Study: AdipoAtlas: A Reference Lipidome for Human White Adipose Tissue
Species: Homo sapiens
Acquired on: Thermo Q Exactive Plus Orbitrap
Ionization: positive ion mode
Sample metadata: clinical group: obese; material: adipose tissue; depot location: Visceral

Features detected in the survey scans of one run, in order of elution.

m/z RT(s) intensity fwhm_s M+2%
100.076 133 5.6e6 5 -
125.986 134 1.4e6 12 -
214.094 135 5.4e5 4 -
214.084 136 6.5e5 11 -
119.086 136 4.6e6 5 -
135.080 137 1.0e6 6 -
274.274 138 1.8e6 13 -
214.095 138 6.8e5 11 -
102.092 138 2.7e6 17 -
172.170 138 9.1e5 12 -
119.086 140 5.9e6 5 -
250.119 140 4.9e6 13 -
419.240 140 7.6e5 14 -
214.084 142 5.9e5 7 -
458.190 143 7.5e5 9 -
120.089 143 7.0e5 6 -
125.986 143 1.5e6 68 -
453.234 144 4.6e6 9 4
102.092 144 2.6e6 3 -
342.202 144 2.4e6 18 -
114.092 144 1.1e6 3 -
237.185 144 8.0e5 39 -
100.076 144 6.0e6 11 -
281.138 144 2.4e6 15 -
453.167 144 2.3e6 15 10
135.080 144 1.6e6 12 -
167.013 144 1.0e6 244 -
397.201 144 5.4e5 14 -
214.095 145 6.6e5 39 -
437.193 146 3.8e6 15 -
105.954 146 5.8e5 170 -
256.227 149 1.0e6 18 -
214.084 149 5.8e5 9 -
315.123 151 1.6e6 13 -
227.200 151 1.1e6 16 -
337.104 152 6.6e5 13 -
149.060 153 2.6e6 14 -
332.149 153 1.1e6 14 -
312.159 153 6.1e6 19 2
306.264 153 6.7e5 12 -
334.141 154 5.9e5 16 -
146.980 154 3.8e6 35 -
245.111 155 1.2e6 11 -
288.290 156 1.5e6 20 -
395.363 156 5.8e5 16 -
219.174 159 8.3e5 18 -
100.076 160 6.1e6 12 -
214.084 163 5.9e5 17 -
153.127 164 9.0e5 15 -
363.157 164 8.3e5 11 -
209.190 164 1.8e6 12 -
191.179 164 1.6e6 15 -
135.117 164 9.3e5 13 -
379.131 165 1.4e6 15 9
304.285 171 5.9e5 18 -
214.084 172 6.2e5 9 -
253.180 172 5.8e5 13 -
100.076 173 5.2e6 3 -
336.238 174 5.8e5 12 -
456.296 176 6.3e5 14 -
100.076 176 5.6e6 6 -
461.251 177 9.0e5 13 -
214.095 182 5.7e5 7 -
325.201 183 1.0e6 14 -
214.084 185 6.6e5 17 -
323.212 186 1.2e6 12 -
214.084 188 6.0e5 9 -
100.076 189 5.4e6 3 -
327.078 189 1.3e6 13 -
100.076 194 5.5e6 9 -
288.253 196 2.4e6 12 2
310.235 196 1.7e6 12 -
266.150 196 1.0e6 11 -
149.023 196 9.7e5 53 -
291.195 200 6.1e5 10 -
100.076 201 5.4e6 3 -
214.095 203 6.8e5 17 -
100.076 205 5.7e6 5 -
378.321 205 1.4e6 11 -
100.076 207 5.5e6 4 -
102.092 207 2.6e6 67 -
244.227 207 2.2e6 11 -
322.238 208 1.5e6 11 -
161.096 208 1.2e6 12 -
299.162 208 6.8e5 11 -
277.180 208 2.7e6 12 -
214.095 208 6.1e5 9 -
474.306 209 1.6e6 14 -
249.185 209 1.2e6 17 -
203.107 209 1.0e6 12 -
235.169 209 5.3e6 11 -
214.095 211 6.9e5 18 -
214.084 213 6.6e5 16 -
125.986 214 1.4e6 34 -
233.211 215 1.5e6 11 -
452.322 215 2.7e6 13 4
304.300 215 1.7e6 15 -
305.168 215 7.9e5 12 -
163.075 216 5.7e6 15 -
365.136 216 8.9e5 15 -
